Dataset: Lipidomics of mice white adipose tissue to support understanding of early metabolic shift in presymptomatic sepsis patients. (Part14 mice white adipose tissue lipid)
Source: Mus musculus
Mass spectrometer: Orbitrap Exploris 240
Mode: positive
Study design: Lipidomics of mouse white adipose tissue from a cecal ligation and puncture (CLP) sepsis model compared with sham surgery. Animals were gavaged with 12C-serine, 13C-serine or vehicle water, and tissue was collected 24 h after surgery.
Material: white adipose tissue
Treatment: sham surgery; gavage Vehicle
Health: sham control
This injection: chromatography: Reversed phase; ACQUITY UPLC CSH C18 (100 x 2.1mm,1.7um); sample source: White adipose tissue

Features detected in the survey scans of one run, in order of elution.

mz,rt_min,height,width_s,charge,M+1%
1112.344,14.47,2.7e5,3,-,-
342.353,14.47,2.7e5,4,-,-
817.606,14.47,2.7e5,7,-,-
226.951,14.47,2.6e5,26,-,-
342.339,14.47,2.5e5,3,-,-
426.343,14.47,2.5e5,16,-,-
342.852,14.47,2.4e5,3,-,-
1384.289,14.48,2.9e6,27,-,-
1369.603,14.48,1.7e6,3,1,127
1369.559,14.48,1.2e6,3,1,83
288.922,14.48,7.6e5,91,-,-
203.086,14.48,5.6e5,5,-,-
1126.392,14.48,5.0e5,4,1,107
951.287,14.48,3.9e5,4,1,85
512.416,14.48,3.5e5,14,-,-
1468.451,14.48,3.2e5,3,1,101
950.287,14.48,2.9e5,7,-,-
744.454,14.48,2.2e5,6,-,-
1101.212,14.49,3.5e5,6,1,105
327.201,14.49,3.1e5,8,-,-
704.212,14.49,2.7e5,18,-,-
1308.400,14.49,2.7e5,9,1,74
600.468,14.49,2.3e5,16,-,-
670.612,14.50,1.2e6,4,-,-
1100.213,14.50,3.1e5,7,-,-
698.255,14.50,2.5e5,23,-,-
829.716,14.51,8.4e5,7,1,61
631.622,14.51,2.4e5,3,-,-
1040.245,14.54,6.5e5,3,1,102
1234.363,14.54,3.3e5,3,1,120
1264.393,14.56,3.4e5,3,-,-
569.434,14.56,2.2e5,18,-,-
963.322,14.58,4.6e5,4,1,70
962.321,14.58,4.6e5,4,-,-
712.644,14.58,2.9e5,5,-,-
656.582,14.59,6.9e5,5,1,39
654.603,14.59,3.9e5,5,-,-
661.538,14.59,3.3e5,5,-,-
1369.278,14.59,2.3e5,5,-,-
1323.323,14.60,2.5e6,14,-,-
